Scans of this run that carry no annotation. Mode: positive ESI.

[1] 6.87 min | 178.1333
mz,intensity
121.0647,100
130.0658,51
103.0529,30
135.0865,28
108.0735,24
131.0716,23
109.0862,15
100.0739,13
105.0612,13
93.0637,11
132.0693,11
134.0846,11
91.0529,10
102.0342,9

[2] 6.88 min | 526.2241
mz,intensity
299.0989,100
250.1127,94
147.0894,37
279.1308,37
105.0636,37
317.1486,36
331.2310,34
296.0817,34
123.0743,33
334.1088,32
327.1314,30
266.0678,26
524.1299,26
167.0391,25

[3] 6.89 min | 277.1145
mz,intensity
147.0918,100
107.0487,41
132.0670,20
136.0761,11
91.0499,9
131.0580,8
120.0723,6
108.0522,4
119.0461,4
145.0741,3
137.0686,2
103.0483,2
106.0656,2
114.0505,2

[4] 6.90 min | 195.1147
mz,intensity
98.0566,100
137.0582,22
91.0464,17
195.1142,11
146.0644,9
128.0466,7
99.0611,6
109.0643,6
100.0676,5
141.1388,5
119.0429,5
129.0516,4
132.0778,4
106.0616,4

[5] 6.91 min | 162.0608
mz,intensity
105.0695,100
120.0538,97
121.0590,11
144.0563,10
103.0528,9
117.0805,6
93.0377,6
115.0604,4
91.0482,4
106.0625,3
145.0901,3
123.0614,3
118.0343,3
94.0357,3

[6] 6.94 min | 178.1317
mz,intensity
121.0650,100
103.0508,78
130.0628,47
178.1306,39
120.0532,35
102.0455,31
91.0492,22
100.0689,21
101.0047,16
117.0545,15
131.0674,15
136.0501,12
93.0506,10
108.0817,9

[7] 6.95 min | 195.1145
mz,intensity
98.0542,100
137.0591,31
91.0474,16
146.0588,15
119.0492,10
118.0608,5
108.0482,5
93.0438,5
195.1171,5
136.0686,4
121.0733,4
124.1057,4
109.0630,4
107.0490,3

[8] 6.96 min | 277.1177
mz,intensity
147.0923,100
107.0472,44
277.1183,28
132.0670,15
136.0775,11
131.0602,10
119.0491,9
91.0497,7
120.0794,4
114.0511,4
146.0823,3
108.0486,2
148.0921,2
145.0699,2

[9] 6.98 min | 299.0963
mz,intensity
130.0595,100
136.0574,78
148.0566,48
281.0807,45
105.0588,43
122.0570,43
253.0887,40
297.1116,39
111.0370,36
283.1007,36
121.0221,35
100.0137,32
270.1894,29
116.0674,28

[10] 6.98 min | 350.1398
mz,intensity
218.1022,100
200.0988,93
160.0789,88
94.0607,85
91.0476,83
135.0612,79
108.0863,70
332.1469,66
136.0687,62
331.1317,57
158.0502,54
348.0332,52
101.0356,51
105.0516,51

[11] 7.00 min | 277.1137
mz,intensity
147.0918,100
107.0487,51
277.1166,33
136.0735,22
132.0679,15
131.0592,7
91.0483,7
119.0472,6
120.0777,4
108.0535,4
148.0912,3
149.0299,2
145.0770,2
114.0531,2

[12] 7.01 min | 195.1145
mz,intensity
98.0550,100
91.0498,19
146.0621,17
137.0589,16
120.0559,13
117.0544,11
105.0612,9
134.0618,6
119.0428,6
128.0434,5
99.0596,5
147.0811,5
136.0371,4
109.0277,4

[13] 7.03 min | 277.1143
mz,intensity
147.0912,100
107.0478,72
277.1171,36
136.0746,19
132.0683,16
91.0495,11
131.0601,8
120.0747,8
119.0510,6
108.0553,5
114.0556,5
145.0711,2
106.0645,2
98.0479,2

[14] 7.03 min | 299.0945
mz,intensity
299.0988,100
283.1071,93
117.0667,78
121.0299,58
130.0574,49
284.1109,42
122.0581,41
255.0961,39
281.0924,39
185.0911,38
167.0595,37
91.0521,37
297.1350,36
252.0848,34

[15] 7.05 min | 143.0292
mz,intensity
113.0269,100
112.0192,66
126.0327,31
114.0477,11
100.0745,10
125.0685,9
91.0469,9
127.0473,8
99.0253,8
103.0393,8
129.9526,3
112.1382,3

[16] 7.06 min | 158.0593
mz,intensity
130.0624,100
103.0519,31
102.0471,25
98.9893,15
117.0523,15
115.0508,11
111.0911,9
104.0558,9
120.0590,8
121.0590,8
140.0159,7
128.0515,6
142.0544,6
89.0404,4

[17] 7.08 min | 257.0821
mz,intensity
121.0628,100
103.0534,28
91.0477,10
138.0923,5
118.0600,5
122.0638,5
107.0522,5
95.0410,5
93.0668,4
136.0540,4
104.0551,4
105.0687,4
106.0593,3
143.0428,2

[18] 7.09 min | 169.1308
mz,intensity
115.0525,100
125.0715,35
138.0668,35
126.0558,31
109.0454,29
122.0802,19
96.0767,19
111.0511,18
144.0614,18
150.0512,16
127.0241,15
107.0731,14
108.0492,12
109.9922,11

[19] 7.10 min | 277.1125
mz,intensity
147.0917,100
107.0473,21
132.0678,14
277.1150,10
120.0773,6
131.0588,6
136.0785,5
91.0487,3
119.0496,3
145.0794,3
108.0517,2
130.0636,2
103.0527,1
113.0333,1

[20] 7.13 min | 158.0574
mz,intensity
130.0589,100
103.0541,39
131.0672,30
129.0636,20
115.0553,15
132.0857,15
102.0394,13
145.0770,12
123.0366,11
128.0615,10
141.0564,7
112.0164,7
143.0729,7
117.0585,4

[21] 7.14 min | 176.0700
mz,intensity
130.0630,100
103.0517,39
131.0657,24
102.0450,11
128.0454,11
158.0589,10
136.0459,8
100.0704,6
96.0406,6
104.0532,6
133.0492,5
117.0469,5
105.0386,3
119.0624,3

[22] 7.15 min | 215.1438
mz,intensity
109.0743,100
139.0869,86
108.0657,79
120.0446,79
107.0643,46
101.0676,44
96.0677,31
91.0483,30
124.1075,29
115.0557,29
113.0732,28
95.0526,25
169.1371,25
141.1159,24

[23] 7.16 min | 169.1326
mz,intensity
115.0519,100
152.0320,57
109.0667,25
95.0751,24
108.0440,19
124.0908,19
112.0325,18
89.0317,16
96.0769,15
107.0482,15
113.0371,15
106.0812,15
116.0752,15
122.0793,15

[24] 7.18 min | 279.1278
mz,intensity
147.0922,100
132.0678,19
148.0941,10
131.0588,10
120.0780,7
145.0806,3
277.1120,3
107.0480,2
106.0625,2
115.0433,2
146.0816,1
130.0677,1
103.0484,1
91.0506,1

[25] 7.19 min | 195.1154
mz,intensity
98.0548,100
137.0604,17
146.0576,11
91.0502,11
117.0573,7
121.0614,7
99.0561,5
195.1144,5
105.0561,4
119.0545,4
129.0495,4
103.0488,4
118.0481,4
124.1120,3

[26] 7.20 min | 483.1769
mz,intensity
257.0816,100
267.0637,60
412.1230,59
464.1499,58
483.1756,52
108.0514,45
130.9977,43
296.0283,43
260.0905,42
276.9867,42
419.2042,42
465.0344,42
334.1100,41
353.0536,41

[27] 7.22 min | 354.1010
mz,intensity
354.0976,100
130.0690,38
352.1364,32
274.9581,31
121.0567,30
143.0446,21
335.1139,17
277.1183,15
111.0627,14
275.9770,13
265.1116,13
98.0537,13
120.0666,12
125.0663,12

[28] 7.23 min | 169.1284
mz,intensity
115.0551,100
122.0828,40
109.0807,33
123.0825,30
111.0859,27
116.0523,24
121.0798,23
140.0842,22
107.0573,22
135.0677,21
91.0477,20
98.0906,20
141.0509,20
100.0725,19

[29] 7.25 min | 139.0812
mz,intensity
121.0737,100
108.0817,23
94.0575,20
95.0590,14
104.0527,14
110.0774,13
96.0722,10
93.0384,8
109.0898,7
110.0205,3
87.9574,2
120.9819,2

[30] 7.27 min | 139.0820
mz,intensity
121.0730,100
108.0672,68
109.0689,56
96.0599,32
94.0568,28
93.0449,13
122.0748,12
120.1057,12
107.0622,11
111.0823,9
121.8603,6
112.0576,5
97.0606,4
110.0795,3

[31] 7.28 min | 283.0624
mz,intensity
123.0775,100
122.0725,42
265.0932,15
267.1137,14
124.0780,14
115.0518,9
143.9912,8
95.0518,7
121.0599,6
106.0571,6
120.0472,5
108.0541,5
96.0619,5
117.0578,4

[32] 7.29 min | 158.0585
mz,intensity
130.0627,100
103.0562,45
131.0651,28
102.0440,27
129.0536,15
115.0865,11
98.0041,9
142.0586,9
101.0254,8
117.0543,8
113.0320,6
116.0714,5
158.0589,4
121.0813,2

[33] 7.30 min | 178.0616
mz,intensity
130.0655,100
121.0665,56
103.0504,54
136.0543,32
102.0889,26
100.0733,25
120.0494,23
131.0668,17
102.0379,16
93.0618,13
104.0530,12
108.0534,11
158.0653,11
105.0496,10

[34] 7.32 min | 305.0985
mz,intensity
277.1159,100
123.0777,82
287.1355,49
288.1209,47
122.0608,42
278.1020,26
285.1106,25
105.0620,23
124.0920,23
110.0587,20
130.0549,19
94.0594,19
109.0502,14
146.0750,14

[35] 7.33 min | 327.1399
mz,intensity
327.1445,100
107.0511,74
136.0704,50
121.0568,37
105.0616,35
309.1404,26
300.0466,21
325.1061,19
125.0554,18
293.1825,18
91.0488,18
110.0532,17
120.0445,17
311.0708,17

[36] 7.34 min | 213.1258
mz,intensity
98.0524,100
115.0529,98
114.0877,87
96.0779,62
138.1268,46
101.0657,42
113.0665,41
211.1495,35
120.0452,34
121.0808,34
137.0688,34
108.0670,33
110.0917,32
107.0744,30

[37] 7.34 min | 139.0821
mz,intensity
121.0736,100
109.0740,63
108.0623,23
107.0572,20
100.9772,13
110.0841,13
95.0594,11
93.0591,9
120.0379,6
123.1220,3
66.9192,2

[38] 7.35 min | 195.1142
mz,intensity
98.0549,100
99.0589,12
146.0590,12
137.0585,11
91.0479,10
117.0563,10
195.1126,9
119.0488,9
128.0512,4
129.0431,4
140.0414,4
121.0561,4
138.0649,3
103.0433,3

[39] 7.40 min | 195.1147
mz,intensity
98.0558,100
137.0576,18
146.0590,15
99.0579,12
91.0484,9
128.0507,6
129.0406,5
117.0585,4
119.0527,4
118.0607,2
121.0698,2
94.0600,2
147.0606,2
154.0673,2

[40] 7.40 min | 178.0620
mz,intensity
121.0624,100
130.0647,92
136.0512,54
103.0501,51
102.0841,48
100.0781,27
109.0418,25
105.0485,23
131.0677,21
178.0587,21
101.0011,10
117.0468,10
160.0533,9
158.0580,8

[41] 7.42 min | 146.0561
mz,intensity
104.0495,100
118.0564,76
113.0304,73
131.0631,64
144.0506,35
128.0488,34
127.0456,32
114.0252,30
126.0282,28
93.0543,24
129.0486,22
130.0283,22
90.0407,21
99.0198,16

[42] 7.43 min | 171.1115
mz,intensity
115.0483,100
127.0578,85
98.0893,79
126.0394,75
114.0873,53
112.0678,47
110.0966,44
99.0547,43
140.0565,43
130.0673,34
122.0762,27
116.0592,26
156.0359,25
96.0366,23

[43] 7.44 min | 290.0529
mz,intensity
98.0522,100
130.0623,64
146.0689,33
272.0981,32
125.0735,28
211.1324,28
115.0449,27
167.1124,26
128.0317,24
274.0998,22
148.0759,21
126.0770,21
270.1383,21
137.0604,20

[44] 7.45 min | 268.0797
mz,intensity
148.0423,100
130.0639,93
149.0389,53
121.0325,47
131.0658,16
103.0508,16
91.0486,8
139.0439,8
118.0634,8
111.0438,7
105.0629,7
150.0522,6
129.0548,5
116.0544,5

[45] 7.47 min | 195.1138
mz,intensity
98.0561,100
146.0593,11
137.0593,10
195.1148,9
128.0460,5
99.0597,4
117.0526,3
91.0507,3
147.0630,2
118.0623,2
119.0547,2
129.0450,1
108.0463,1
130.0577,1

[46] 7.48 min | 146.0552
mz,intensity
113.0254,100
131.0668,69
132.0597,67
91.0537,65
118.0621,62
114.0340,50
128.0481,45
121.0395,37
112.0171,33
120.0752,27
111.9309,18
115.8525,17
98.0105,8
51.0302,6

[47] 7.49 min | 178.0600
mz,intensity
121.0630,100
130.0624,76
136.0475,46
102.0881,30
103.0502,29
158.0584,20
91.0493,16
131.0646,14
105.0395,13
160.0549,12
101.0009,11
108.0497,8
100.0752,8
93.0479,7

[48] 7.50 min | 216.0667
mz,intensity
109.0741,100
120.0463,89
108.0648,86
113.0678,75
139.0850,63
107.0593,42
95.0543,39
101.0646,36
103.0544,33
130.0645,29
121.0511,26
141.0708,24
96.0513,21
169.1341,19

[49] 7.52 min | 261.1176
mz,intensity
107.0481,100
121.0602,44
103.0518,42
261.1210,27
136.0741,21
91.0510,19
126.0396,11
130.0579,11
120.0725,10
122.0697,10
123.0724,8
108.0543,8
146.0539,7
106.0704,7

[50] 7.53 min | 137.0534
mz,intensity
121.0752,100
109.0729,56
108.0591,28
124.0624,25
92.0426,15
82.9163,6

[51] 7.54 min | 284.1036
mz,intensity
267.1041,100
130.0642,93
160.0719,52
115.0556,45
266.0903,41
265.0947,35
143.0682,33
114.0549,33
117.0555,32
158.0621,28
109.0945,25
103.0431,24
107.0503,24
92.0552,24

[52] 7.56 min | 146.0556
mz,intensity
131.0547,100
146.0559,65
104.0467,64
113.0275,54
144.0451,53
129.0439,45
126.0318,43
128.0466,42
114.0258,31
105.0509,28
91.0376,28
119.0648,24
120.0513,21
103.0606,20

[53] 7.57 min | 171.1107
mz,intensity
98.0929,100
115.0508,56
97.0566,34
114.0867,22
126.0374,18
124.0720,16
116.0500,13
103.0433,12
127.0558,11
155.0425,10
97.0005,9
152.0599,9
126.1293,9
99.0565,9

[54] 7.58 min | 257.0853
mz,intensity
121.0642,100
103.0532,40
91.0445,19
136.0513,15
257.0878,9
105.0462,8
131.0670,7
122.0688,7
255.1073,5
104.0513,5
120.0468,5
109.0721,4
138.0943,4
180.0908,3

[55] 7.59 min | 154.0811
mz,intensity
107.0502,100
108.0739,33
97.0706,31
137.0594,29
106.0603,26
118.0728,26
152.0949,26
93.0547,20
83.0616,7

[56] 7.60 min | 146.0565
mz,intensity
131.0590,100
132.0661,36
128.0462,34
104.0496,31
126.0380,25
112.0168,24
113.0206,23
144.0471,22
105.0577,20
115.0218,16
118.0644,14
130.0412,14
129.0566,10
91.0514,8

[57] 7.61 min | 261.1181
mz,intensity
107.0485,100
91.0492,31
261.1220,21
103.0513,21
121.0649,21
136.0726,20
120.0806,8
130.0676,6
113.0691,6
119.0491,6
122.0605,6
123.0878,5
155.0856,5
147.0850,5

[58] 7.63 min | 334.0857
mz,intensity
105.0611,100
121.0703,85
317.0991,67
332.1471,63
275.1068,55
136.0399,53
269.0988,52
130.0759,47
159.0840,45
115.0409,43
119.0934,43
182.1105,43
97.0487,42
274.1152,42

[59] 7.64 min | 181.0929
mz,intensity
121.0635,100
103.0523,28
102.0909,27
91.0524,20
122.0678,15
94.0588,12
123.0885,11
93.0634,9
109.0715,6
136.0904,6
134.0490,6
107.0550,6
162.0494,5
96.0534,5

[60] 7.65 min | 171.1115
mz,intensity
98.0898,100
115.0516,67
97.0615,50
114.0875,36
128.0526,30
136.0546,24
116.0455,20
102.0395,19
108.0602,17
151.0835,15
101.0335,14
123.0526,14
113.0149,13
126.0810,12

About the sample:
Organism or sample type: Streptomyces
MS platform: GCT
Study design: Streptomyces isolates were obtained from marine sponges around an island and profiled by mass spectrometry. The runs are four different isolates without replicates or a designed comparison.
Setting: marine sponge-associated
Material: bacterial culture isolated from marine sponge
Dataset: Streptomyces from around Sabang island
MassIVE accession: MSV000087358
